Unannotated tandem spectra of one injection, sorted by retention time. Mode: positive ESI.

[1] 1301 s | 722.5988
m/z 184.0741/100%, 184.0980/2%, 185.0777/27%, 186.0785/11%

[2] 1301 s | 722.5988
m/z 184.0395/100%, 185.0714/38%, 186.0588/12%, 705.4933/4%

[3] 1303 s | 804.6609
m/z 91.0546/5%, 120.9668/16%, 164.0089/40%, 184.0740/100%, 185.0784/18%, 186.0774/19%, 303.8141/5%, 337.7722/4%, 385.2737/8%, 386.2784/12%, 387.2797/7%, 415.3252/12%, 464.3563/5%, 479.2666/4%, 499.6510/5%, 605.5538/5%, 641.5503/18%, 663.5345/54%, 692.4780/4%, 745.5259/8%, 752.4919/4%, 761.5132/12%

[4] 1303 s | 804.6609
m/z 184.0066/8%, 186.0401/7%, 386.2048/5%, 387.3517/6%, 390.2376/29%, 415.3137/6%, 418.2715/16%, 419.3828/26%, 420.3822/15%, 464.4158/10%, 523.3517/6%, 604.9515/6%, 605.6785/40%, 619.6608/53%, 663.5902/80%, 664.5786/7%, 745.6685/57%, 746.6419/43%, 761.4399/100%, 762.4296/5%, 769.7333/6%, 786.6732/15%

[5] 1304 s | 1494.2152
m/z 746.6462/62%, 747.6885/100%, 748.6842/53%, 760.7683/8%, 761.7220/18%, 762.7278/7%, 929.8455/4%, 930.7954/9%, 931.8209/6%, 1435.2891/5%

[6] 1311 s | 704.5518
m/z 109.1020/6%, 124.0090/3%, 159.1752/3%, 183.8308/3%, 184.0740/13%, 266.2582/4%, 266.2842/10%, 267.2885/12%, 268.2919/6%, 313.2743/4%, 314.2768/7%, 315.2810/4%, 339.2902/59%, 340.2940/100%, 341.2969/70%, 364.2621/8%, 365.2665/15%, 366.2699/5%, 439.3034/3%, 455.9184/3%, 508.5766/4%, 581.2162/4%

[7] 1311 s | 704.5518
m/z 313.3253/2%, 339.2967/23%, 340.2990/34%, 341.2887/23%, 364.2773/67%, 365.2692/100%, 366.2530/58%, 390.3406/5%, 391.3092/9%, 392.2672/5%, 686.5486/43%

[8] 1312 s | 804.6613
m/z 292.2897/4%, 390.2811/100%, 415.3546/53%, 523.3610/3%, 538.4254/2%, 619.6918/3%, 663.6462/8%, 786.6823/14%

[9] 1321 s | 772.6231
m/z 184.0497/100%, 630.6359/2%, 631.6199/11%

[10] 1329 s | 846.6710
m/z 184.1293/19%, 578.3558/4%, 661.6611/49%, 684.4836/3%, 705.5914/6%, 786.7120/4%, 788.6411/100%

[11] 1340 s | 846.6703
m/z 661.6544/100%, 705.5737/26%, 786.5648/3%, 787.5888/3%, 788.6591/23%

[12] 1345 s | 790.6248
m/z 125.0003/2%, 184.0741/100%, 185.0777/19%, 186.0785/5%

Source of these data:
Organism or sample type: Homo sapiens
MS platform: LTQ Orbitrap Velos
Sample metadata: material: cells; treatment: viral protein NSP10 plasmid; time: 48 h; strain: HEK293T
Dataset: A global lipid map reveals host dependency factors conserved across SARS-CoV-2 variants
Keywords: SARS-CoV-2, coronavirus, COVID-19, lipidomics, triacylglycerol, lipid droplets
